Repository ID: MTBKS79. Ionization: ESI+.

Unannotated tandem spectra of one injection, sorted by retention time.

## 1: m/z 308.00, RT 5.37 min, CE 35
174.99 | 9%
180.18 | 4%
201.98 | 26%
208.10 | 5%
209.19 | 7%
223.10 | 2%
238.01 | 3%
244.03 | 82%
245.15 | 12%
265.95 | 49%
279.97 | 100%

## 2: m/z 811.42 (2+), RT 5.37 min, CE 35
665.76 | 5%
666.48 | 9%
679.77 | 19%
680.43 | 34%
681.50 | 3%
722.70 | 13%
727.99 | 4%
736.62 | 100%
737.49 | 18%
788.11 | 15%
788.92 | 5%
793.09 | 6%
793.98 | 6%
801.77 | 4%
994.36 | 4%
1065.49 | 5%
1066.55 | 6%
1164.53 | 15%
1165.56 | 13%
1166.59 | 3%
1221.58 | 6%
1222.59 | 5%

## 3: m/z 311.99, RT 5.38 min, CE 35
177.03 | 5%
178.97 | 2%
203.95 | 17%
206.06 | 9%
209.19 | 3%
210.17 | 6%
211.18 | 5%
226.97 | 2%
242.11 | 3%
245.29 | 5%
246.03 | 57%
247.06 | 12%
248.02 | 30%
249.08 | 4%
269.86 | 52%
282.17 | 2%
283.95 | 100%

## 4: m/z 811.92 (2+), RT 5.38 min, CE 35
666.19 | 15%
667.00 | 8%
680.19 | 44%
680.98 | 28%
722.79 | 13%
723.50 | 6%
728.14 | 8%
736.73 | 100%
737.48 | 62%
788.31 | 14%
789.02 | 17%
793.73 | 8%
794.63 | 4%
802.16 | 9%
995.54 | 5%
1065.51 | 4%
1066.53 | 8%
1067.56 | 5%
1164.52 | 8%
1165.55 | 17%
1166.54 | 10%
1222.61 | 9%

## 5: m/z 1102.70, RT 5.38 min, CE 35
339.28 | 6%
485.26 | 22%
486.24 | 15%
487.24 | 4%
504.19 | 5%
607.27 | 9%
608.34 | 6%
632.28 | 4%
647.21 | 30%
648.24 | 21%
665.28 | 100%
666.27 | 57%
891.33 | 6%
892.34 | 12%
893.41 | 6%
971.53 | 6%
989.46 | 6%
1043.43 | 11%
1044.42 | 17%
1074.54 | 4%
1083.58 | 12%
1084.54 | 34%

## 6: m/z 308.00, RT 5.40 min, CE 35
175.08 | 9%
180.15 | 3%
202.05 | 25%
208.09 | 7%
209.18 | 9%
216.04 | 3%
222.99 | 2%
238.02 | 3%
244.06 | 89%
245.17 | 12%
265.97 | 50%
280.05 | 100%

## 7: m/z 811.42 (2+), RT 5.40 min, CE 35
666.11 | 19%
679.81 | 33%
680.49 | 49%
722.46 | 8%
723.09 | 13%
728.13 | 6%
736.33 | 68%
737.00 | 100%
788.18 | 27%
788.98 | 8%
793.25 | 9%
793.96 | 9%
802.09 | 5%
994.45 | 4%
995.51 | 4%
1065.55 | 7%
1066.54 | 7%
1164.52 | 20%
1165.57 | 17%
1166.64 | 5%
1221.54 | 7%
1222.56 | 7%

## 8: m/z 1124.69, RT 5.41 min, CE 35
994.54 | 3%
995.64 | 7%
1038.62 | 4%
1065.60 | 32%
1066.64 | 100%
1067.60 | 2%
1096.63 | 4%
1105.68 | 7%
1106.64 | 26%

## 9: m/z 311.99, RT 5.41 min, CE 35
177.04 | 4%
203.97 | 21%
206.09 | 8%
209.18 | 4%
210.09 | 6%
211.07 | 5%
227.02 | 3%
242.05 | 2%
245.25 | 6%
246.04 | 57%
247.12 | 15%
248.05 | 27%
249.17 | 4%
269.88 | 55%
283.02 | 10%
284.08 | 100%

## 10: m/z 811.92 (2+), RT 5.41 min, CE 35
666.51 | 22%
680.21 | 61%
681.02 | 40%
722.75 | 12%
723.56 | 11%
728.16 | 8%
736.78 | 100%
737.51 | 87%
788.61 | 35%
789.45 | 6%
793.74 | 13%
794.46 | 6%
802.25 | 11%
995.48 | 7%
1065.44 | 6%
1066.54 | 11%
1067.59 | 6%
1164.57 | 11%
1165.53 | 22%
1166.56 | 15%
1222.58 | 8%
1223.56 | 6%

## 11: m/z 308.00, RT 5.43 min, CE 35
175.01 | 8%
180.17 | 3%
202.07 | 28%
208.04 | 7%
209.22 | 9%
215.97 | 2%
222.98 | 2%
237.89 | 3%
244.02 | 89%
245.12 | 10%
265.97 | 55%
280.00 | 100%

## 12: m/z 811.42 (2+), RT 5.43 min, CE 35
666.07 | 12%
666.83 | 6%
680.11 | 52%
680.90 | 10%
722.67 | 11%
727.99 | 5%
736.63 | 100%
737.47 | 21%
788.15 | 20%
788.96 | 4%
793.12 | 6%
794.01 | 6%
801.73 | 6%
994.48 | 4%
995.43 | 4%
1065.56 | 7%
1066.62 | 5%
1164.56 | 14%
1165.53 | 12%
1166.61 | 4%
1221.56 | 6%
1222.58 | 6%

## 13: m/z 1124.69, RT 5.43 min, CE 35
994.58 | 5%
995.64 | 6%
1037.75 | 2%
1038.61 | 3%
1065.69 | 59%
1066.65 | 100%
1096.69 | 3%
1105.65 | 13%
1106.61 | 27%

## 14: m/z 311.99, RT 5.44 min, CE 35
177.02 | 7%
179.01 | 2%
204.03 | 19%
206.07 | 10%
209.43 | 3%
210.18 | 4%
211.22 | 8%
241.85 | 3%
246.05 | 54%
247.04 | 10%
248.06 | 27%
249.13 | 4%
269.96 | 57%
283.99 | 100%

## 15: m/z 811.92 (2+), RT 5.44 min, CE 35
666.29 | 12%
667.07 | 4%
680.43 | 64%
681.50 | 4%
722.85 | 12%
723.58 | 6%
728.25 | 5%
736.84 | 100%
737.57 | 32%
788.57 | 23%
793.39 | 4%
794.08 | 9%
802.24 | 6%
995.46 | 4%
1065.55 | 4%
1066.52 | 7%
1067.50 | 3%
1164.64 | 8%
1165.60 | 18%
1166.59 | 6%
1222.52 | 7%
1223.52 | 3%

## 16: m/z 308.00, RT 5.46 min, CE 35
175.05 | 9%
180.08 | 4%
202.07 | 26%
208.07 | 6%
209.18 | 9%
216.02 | 3%
222.94 | 2%
237.93 | 3%
244.05 | 86%
245.10 | 13%
265.94 | 52%
280.08 | 100%

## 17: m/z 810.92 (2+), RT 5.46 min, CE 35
666.06 | 16%
667.01 | 2%
680.14 | 53%
722.65 | 14%
727.64 | 6%
736.59 | 100%
737.39 | 11%
788.08 | 21%
793.24 | 7%
794.22 | 2%
994.42 | 5%
1065.51 | 7%
1066.55 | 3%
1164.47 | 16%
1165.56 | 11%
1166.63 | 2%
1221.65 | 7%
1222.68 | 4%

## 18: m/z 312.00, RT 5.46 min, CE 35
176.96 | 5%
179.00 | 3%
180.11 | 2%
182.13 | 3%
203.34 | 3%
204.02 | 20%
205.01 | 2%
206.01 | 9%
208.35 | 3%
209.24 | 4%
210.08 | 6%
211.07 | 6%
242.02 | 3%
245.11 | 5%
246.06 | 61%
247.06 | 16%
248.05 | 35%
249.11 | 5%
268.94 | 5%
269.90 | 59%
283.08 | 23%
283.96 | 100%

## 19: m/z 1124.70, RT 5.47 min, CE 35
898.63 | 2%
994.56 | 6%
995.59 | 8%
1037.68 | 3%
1038.67 | 4%
1062.80 | 2%
1065.66 | 85%
1066.65 | 100%
1067.66 | 2%
1095.65 | 2%
1096.67 | 5%
1105.71 | 21%
1106.63 | 25%

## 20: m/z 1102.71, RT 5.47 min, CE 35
339.29 | 8%
485.32 | 27%
486.27 | 18%
504.29 | 4%
607.30 | 12%
608.27 | 6%
632.21 | 4%
647.28 | 30%
648.37 | 19%
665.27 | 100%
666.24 | 48%
891.40 | 8%
892.21 | 10%
893.25 | 5%
970.52 | 5%
971.55 | 7%
988.53 | 6%
989.37 | 4%
1043.38 | 15%
1044.35 | 18%
1083.56 | 20%
1084.58 | 33%

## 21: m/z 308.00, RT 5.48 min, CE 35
175.07 | 7%
202.13 | 26%
208.09 | 8%
209.15 | 7%
216.03 | 2%
238.02 | 3%
244.04 | 93%
245.05 | 12%
265.94 | 51%
279.96 | 100%

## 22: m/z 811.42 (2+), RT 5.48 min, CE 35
308.17 | 2%
665.80 | 5%
666.53 | 8%
680.11 | 47%
681.00 | 8%
722.72 | 12%
727.68 | 4%
736.61 | 100%
737.44 | 18%
788.17 | 19%
789.05 | 3%
793.65 | 8%
801.81 | 7%
994.49 | 4%
995.47 | 3%
1065.47 | 6%
1066.51 | 6%
1164.51 | 14%
1165.55 | 12%
1166.56 | 3%
1221.60 | 6%
1222.54 | 6%

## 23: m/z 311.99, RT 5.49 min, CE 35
176.96 | 7%
179.15 | 4%
204.02 | 20%
205.11 | 4%
206.01 | 10%
208.12 | 3%
209.14 | 4%
210.14 | 5%
211.17 | 7%
226.98 | 2%
242.08 | 3%
245.16 | 8%
246.05 | 63%
247.10 | 21%
248.05 | 34%
249.14 | 4%
267.93 | 2%
268.93 | 6%
269.92 | 51%
282.13 | 3%
283.10 | 26%
283.97 | 100%

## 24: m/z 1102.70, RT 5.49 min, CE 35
339.22 | 6%
485.27 | 25%
486.31 | 22%
504.25 | 5%
607.30 | 8%
608.39 | 5%
647.29 | 30%
648.30 | 24%
665.26 | 100%
666.23 | 57%
745.17 | 4%
891.30 | 5%
892.29 | 10%
893.34 | 7%
970.50 | 4%
971.55 | 6%
989.38 | 6%
1043.43 | 9%
1044.41 | 14%
1074.58 | 5%
1083.59 | 15%
1084.60 | 40%

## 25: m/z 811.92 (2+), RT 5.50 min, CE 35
666.30 | 10%
667.04 | 6%
680.34 | 49%
681.11 | 16%
722.82 | 10%
723.54 | 7%
728.24 | 6%
736.86 | 100%
737.57 | 38%
788.51 | 24%
789.50 | 3%
793.25 | 4%
794.07 | 8%
802.27 | 8%
995.49 | 4%
1065.54 | 5%
1066.50 | 7%
1164.56 | 8%
1165.52 | 19%
1166.58 | 7%
1222.56 | 7%
1223.58 | 3%

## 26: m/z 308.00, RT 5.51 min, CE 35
174.88 | 6%
180.05 | 3%
202.08 | 25%
208.08 | 6%
209.08 | 9%
222.98 | 3%
237.97 | 3%
244.05 | 82%
245.14 | 12%
265.91 | 51%
280.08 | 100%

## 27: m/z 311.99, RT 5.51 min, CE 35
177.12 | 6%
178.96 | 2%
204.05 | 19%
206.05 | 9%
208.14 | 2%
210.17 | 4%
211.10 | 6%
226.94 | 2%
242.02 | 2%
244.99 | 2%
246.07 | 61%
247.03 | 9%
248.02 | 29%
249.02 | 5%
269.96 | 53%
283.16 | 9%
283.99 | 100%

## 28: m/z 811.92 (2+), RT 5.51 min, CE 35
666.23 | 13%
667.15 | 4%
680.27 | 50%
681.03 | 25%
722.86 | 11%
723.58 | 6%
728.21 | 6%
736.73 | 100%
737.45 | 54%
788.55 | 30%
794.00 | 12%
801.89 | 4%
802.57 | 7%
994.38 | 4%
995.51 | 5%
1065.42 | 5%
1066.47 | 8%
1164.50 | 8%
1165.54 | 21%
1166.56 | 8%
1221.71 | 5%
1222.55 | 8%

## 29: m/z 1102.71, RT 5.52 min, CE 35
339.25 | 9%
485.25 | 23%
486.18 | 17%
487.23 | 4%
598.33 | 4%
607.37 | 9%
608.46 | 8%
632.30 | 6%
647.23 | 32%
648.34 | 23%
665.27 | 100%
666.33 | 68%
891.41 | 11%
892.39 | 12%
893.45 | 6%
970.47 | 4%
971.56 | 7%
989.52 | 7%
1043.39 | 12%
1044.42 | 17%
1083.58 | 15%
1084.62 | 43%

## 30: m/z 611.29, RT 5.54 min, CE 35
195.09 | 12%
196.19 | 5%
236.22 | 4%
365.28 | 5%
366.25 | 11%
367.25 | 4%
368.24 | 7%
369.26 | 9%
397.23 | 38%
398.25 | 83%
399.28 | 23%
435.43 | 4%
436.33 | 7%
437.22 | 11%
438.18 | 4%
448.16 | 42%
449.20 | 100%
450.22 | 27%
578.28 | 23%
579.27 | 10%
592.12 | 3%
593.24 | 5%

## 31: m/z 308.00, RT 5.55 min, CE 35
175.12 | 7%
180.24 | 4%
202.08 | 29%
208.08 | 7%
209.08 | 9%
223.07 | 2%
238.13 | 3%
244.08 | 89%
245.18 | 13%
265.98 | 51%
280.04 | 100%

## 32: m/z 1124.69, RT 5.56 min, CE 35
994.59 | 4%
995.55 | 7%
1038.65 | 3%
1065.64 | 32%
1066.65 | 100%
1096.64 | 4%
1105.79 | 8%
1106.65 | 23%

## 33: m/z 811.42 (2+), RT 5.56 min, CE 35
665.83 | 7%
666.57 | 7%
680.06 | 47%
680.89 | 7%
681.55 | 3%
722.64 | 11%
728.14 | 4%
736.62 | 100%
737.53 | 13%
787.87 | 10%
788.65 | 12%
793.26 | 7%
793.98 | 5%
801.68 | 5%
994.40 | 3%
1065.56 | 7%
1066.55 | 5%
1164.56 | 14%
1165.51 | 12%
1166.48 | 3%
1221.55 | 6%
1222.53 | 6%

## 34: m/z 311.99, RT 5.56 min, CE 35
176.87 | 6%
179.08 | 3%
204.04 | 20%
206.04 | 10%
207.98 | 2%
209.14 | 3%
210.11 | 6%
211.09 | 5%
226.98 | 2%
242.07 | 2%
246.02 | 58%
247.07 | 11%
248.03 | 30%
249.03 | 3%
269.45 | 9%
270.06 | 42%
281.94 | 2%
283.93 | 100%

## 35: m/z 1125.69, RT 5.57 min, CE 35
864.49 | 2%
995.63 | 7%
996.63 | 5%
1038.64 | 3%
1039.62 | 3%
1066.59 | 100%
1067.63 | 78%
1096.57 | 4%
1097.62 | 3%
1106.62 | 23%
1107.75 | 20%

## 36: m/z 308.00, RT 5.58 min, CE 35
174.99 | 8%
180.04 | 3%
202.06 | 27%
208.20 | 6%
209.18 | 9%
215.98 | 2%
223.03 | 3%
238.02 | 2%
244.04 | 85%
245.16 | 14%
266.04 | 50%
280.00 | 100%

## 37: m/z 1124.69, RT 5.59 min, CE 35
863.67 | 2%
864.58 | 2%
994.64 | 6%
995.62 | 6%
1037.67 | 2%
1038.65 | 4%
1065.68 | 85%
1066.64 | 100%
1067.59 | 2%
1095.71 | 2%
1096.65 | 4%
1105.65 | 19%
1106.65 | 24%

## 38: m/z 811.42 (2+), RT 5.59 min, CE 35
665.82 | 4%
666.53 | 9%
679.77 | 20%
680.44 | 41%
722.75 | 14%
723.54 | 3%
727.70 | 4%
736.66 | 100%
737.47 | 19%
788.20 | 17%
789.07 | 6%
793.13 | 4%
793.90 | 8%
801.71 | 4%
994.39 | 3%
1065.48 | 6%
1066.52 | 6%
1164.51 | 12%
1165.50 | 13%
1166.52 | 4%
1221.57 | 6%
1222.56 | 7%

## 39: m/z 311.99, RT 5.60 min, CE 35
176.99 | 6%
178.95 | 3%
182.13 | 2%
204.01 | 20%
204.99 | 2%
206.04 | 8%
209.06 | 3%
210.10 | 4%
211.14 | 4%
242.07 | 3%
245.35 | 4%
246.05 | 53%
247.13 | 14%
248.05 | 31%
249.05 | 5%
269.05 | 6%
269.90 | 54%
283.07 | 11%
284.03 | 100%

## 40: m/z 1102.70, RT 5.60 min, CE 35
339.24 | 7%
485.26 | 25%
486.20 | 18%
487.29 | 4%
504.28 | 5%
607.25 | 9%
608.37 | 11%
647.27 | 22%
648.35 | 23%
665.22 | 100%
666.24 | 82%
746.47 | 6%
891.40 | 5%
892.37 | 14%
893.36 | 5%
970.41 | 5%
971.56 | 6%
989.36 | 7%
1043.37 | 7%
1044.47 | 20%
1083.65 | 13%
1084.57 | 47%

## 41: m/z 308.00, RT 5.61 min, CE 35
175.10 | 8%
180.11 | 3%
202.03 | 26%
208.13 | 7%
209.08 | 9%
237.99 | 3%
244.03 | 91%
245.12 | 11%
265.90 | 50%
280.03 | 100%

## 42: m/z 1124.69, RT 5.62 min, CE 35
864.62 | 2%
994.57 | 6%
995.58 | 7%
1037.61 | 4%
1038.65 | 4%
1065.64 | 82%
1066.62 | 100%
1095.50 | 3%
1096.61 | 4%
1105.65 | 18%
1106.61 | 26%

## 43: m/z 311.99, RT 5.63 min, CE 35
177.11 | 5%
179.08 | 3%
203.93 | 15%
206.08 | 8%
208.18 | 3%
209.21 | 3%
210.07 | 3%
211.03 | 4%
242.09 | 3%
245.16 | 3%
246.03 | 45%
247.09 | 9%
248.05 | 24%
249.03 | 3%
269.10 | 3%
270.03 | 42%
284.01 | 100%

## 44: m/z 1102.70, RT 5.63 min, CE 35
339.33 | 5%
372.31 | 4%
391.15 | 5%
485.25 | 23%
486.22 | 23%
487.25 | 5%
504.30 | 6%
607.24 | 10%
608.27 | 7%
647.28 | 23%
648.35 | 24%
665.25 | 100%
666.28 | 72%
891.58 | 10%
892.41 | 9%
893.22 | 7%
971.40 | 9%
989.53 | 6%
1043.55 | 12%
1044.46 | 20%
1083.59 | 17%
1084.52 | 37%

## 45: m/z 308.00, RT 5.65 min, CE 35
174.94 | 9%
180.08 | 3%
202.07 | 27%
208.15 | 7%
209.13 | 8%
216.08 | 2%
238.03 | 2%
244.07 | 79%
245.17 | 12%
265.96 | 50%
279.98 | 100%

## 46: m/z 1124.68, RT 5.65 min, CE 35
994.53 | 6%
995.57 | 7%
1037.66 | 3%
1038.72 | 3%
1065.62 | 76%
1066.58 | 100%
1095.57 | 2%
1096.68 | 4%
1105.67 | 17%
1106.64 | 26%

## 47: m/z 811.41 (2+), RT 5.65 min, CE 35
308.23 | 5%
665.88 | 15%
666.58 | 14%
680.08 | 83%
680.97 | 12%
722.65 | 22%
727.66 | 8%
736.33 | 95%
736.99 | 100%
788.10 | 33%
788.97 | 5%
793.21 | 13%
794.06 | 7%
802.00 | 8%
994.50 | 7%
1065.42 | 13%
1066.44 | 7%
1164.53 | 29%
1165.56 | 17%
1166.53 | 5%
1221.55 | 12%
1222.52 | 8%

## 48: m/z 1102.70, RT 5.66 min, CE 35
339.14 | 7%
391.20 | 5%
485.30 | 22%
486.30 | 17%
487.32 | 5%
504.34 | 7%
514.34 | 7%
607.29 | 7%
608.27 | 6%
647.23 | 28%
648.35 | 25%
665.30 | 100%
666.35 | 96%
891.36 | 8%
892.38 | 8%
893.46 | 5%
971.38 | 11%
989.57 | 5%
1043.45 | 14%
1044.46 | 23%
1083.56 | 12%
1084.64 | 41%

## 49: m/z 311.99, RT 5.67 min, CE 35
177.01 | 7%
179.04 | 3%
204.00 | 21%
205.09 | 3%
206.09 | 8%
208.13 | 2%
209.08 | 3%
210.06 | 7%
211.08 | 6%
242.03 | 3%
245.23 | 5%
246.09 | 58%
247.17 | 16%
248.10 | 27%
249.16 | 4%
269.91 | 55%
282.32 | 4%
283.22 | 18%
284.02 | 100%

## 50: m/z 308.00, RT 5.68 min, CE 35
175.04 | 10%
180.11 | 3%
202.08 | 24%
208.09 | 7%
209.14 | 10%
216.11 | 2%
238.04 | 3%
244.02 | 81%
245.04 | 10%
265.94 | 47%
280.03 | 100%

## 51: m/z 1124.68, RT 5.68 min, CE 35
994.49 | 3%
995.62 | 7%
1038.67 | 4%
1065.68 | 39%
1066.63 | 100%
1096.73 | 3%
1105.73 | 11%
1106.66 | 23%

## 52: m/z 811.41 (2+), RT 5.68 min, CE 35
666.12 | 13%
666.88 | 3%
680.12 | 49%
680.98 | 10%
722.32 | 5%
723.08 | 10%
727.66 | 5%
736.60 | 100%
737.44 | 18%
788.17 | 18%
788.99 | 6%
792.96 | 4%
793.66 | 6%
801.79 | 6%
994.46 | 4%
1065.53 | 6%
1066.44 | 4%
1164.54 | 17%
1165.53 | 12%
1166.54 | 3%
1221.56 | 6%
1222.57 | 4%

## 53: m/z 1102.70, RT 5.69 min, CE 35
339.30 | 7%
372.29 | 3%
485.25 | 21%
486.25 | 14%
504.29 | 4%
607.27 | 9%
632.27 | 4%
647.21 | 26%
648.31 | 12%
665.26 | 100%
666.27 | 37%
891.46 | 8%
892.41 | 8%
893.29 | 3%
970.45 | 5%
971.45 | 4%
988.54 | 3%
1043.44 | 13%
1044.43 | 11%
1074.49 | 3%
1083.53 | 20%
1084.52 | 23%

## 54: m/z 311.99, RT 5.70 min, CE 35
177.07 | 7%
182.14 | 2%
204.07 | 18%
206.07 | 11%
208.10 | 2%
209.15 | 3%
210.14 | 5%
211.18 | 5%
227.01 | 2%
242.06 | 4%
246.08 | 59%
247.08 | 12%
248.08 | 29%
249.09 | 3%
269.96 | 62%
282.94 | 5%
284.04 | 100%

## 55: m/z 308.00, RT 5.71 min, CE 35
175.01 | 8%
180.10 | 3%
202.00 | 27%
208.12 | 7%
209.16 | 9%
238.00 | 3%
244.05 | 84%
245.11 | 14%
265.95 | 52%
279.99 | 100%

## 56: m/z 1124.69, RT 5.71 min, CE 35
864.54 | 3%
994.57 | 7%
995.61 | 7%
1037.64 | 3%
1038.62 | 3%
1065.66 | 87%
1066.64 | 100%
1067.64 | 3%
1095.64 | 4%
1096.72 | 5%
1105.61 | 18%
1106.63 | 25%

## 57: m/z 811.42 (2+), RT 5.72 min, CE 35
665.78 | 6%
666.49 | 14%
680.12 | 76%
680.96 | 14%
722.73 | 18%
723.37 | 5%
728.13 | 7%
736.43 | 78%
737.08 | 100%
737.99 | 5%
788.27 | 25%
789.05 | 7%
793.26 | 6%
794.09 | 9%
1065.49 | 8%
1066.54 | 8%
1164.56 | 16%
1165.56 | 20%
1166.47 | 8%
1221.52 | 7%
1222.55 | 10%
1223.72 | 4%

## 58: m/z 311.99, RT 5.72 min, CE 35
177.03 | 8%
179.09 | 5%
182.20 | 2%
203.95 | 21%
205.21 | 4%
206.05 | 9%
208.17 | 4%
209.12 | 6%
210.13 | 6%
211.18 | 7%
242.10 | 3%
245.03 | 3%
246.05 | 62%
247.04 | 18%
248.07 | 35%
249.00 | 5%
269.89 | 65%
281.92 | 3%
283.10 | 16%
283.99 | 100%

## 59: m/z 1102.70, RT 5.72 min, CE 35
339.29 | 4%
485.25 | 18%
486.28 | 17%
487.30 | 4%
504.22 | 5%
536.21 | 5%
607.26 | 8%
608.32 | 6%
647.29 | 20%
648.38 | 22%
665.25 | 100%
666.26 | 74%
891.47 | 7%
892.33 | 6%
893.33 | 5%
971.51 | 6%
989.41 | 6%
1043.29 | 8%
1044.46 | 21%
1074.50 | 4%
1083.48 | 11%
1084.59 | 38%

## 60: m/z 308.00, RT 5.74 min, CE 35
175.04 | 10%
180.09 | 3%
202.06 | 27%
208.05 | 9%
209.08 | 9%
216.09 | 3%
223.05 | 2%
237.99 | 4%
244.05 | 96%
245.05 | 13%
265.93 | 54%
280.02 | 100%

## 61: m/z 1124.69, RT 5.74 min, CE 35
863.58 | 2%
994.61 | 8%
995.67 | 7%
1037.75 | 3%
1038.72 | 4%
1065.63 | 98%
1066.61 | 100%
1095.60 | 4%
1096.69 | 4%
1105.61 | 22%
1106.62 | 26%

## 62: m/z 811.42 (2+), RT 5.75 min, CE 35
666.06 | 12%
666.85 | 4%
680.10 | 47%
680.99 | 8%
722.66 | 14%
723.36 | 3%
727.68 | 3%
736.60 | 100%
737.48 | 19%
788.17 | 18%
789.05 | 4%
793.08 | 5%
794.00 | 5%
801.72 | 5%
994.42 | 4%
1065.49 | 7%
1066.46 | 5%
1164.54 | 14%
1165.55 | 10%
1166.56 | 3%
1221.53 | 6%
1222.57 | 6%

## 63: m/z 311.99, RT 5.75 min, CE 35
177.06 | 5%
178.99 | 3%
204.01 | 20%
206.00 | 8%
209.14 | 3%
210.16 | 5%
211.16 | 6%
241.96 | 4%
246.04 | 56%
247.08 | 13%
248.00 | 30%
249.09 | 3%
269.86 | 48%
283.14 | 8%
284.02 | 100%
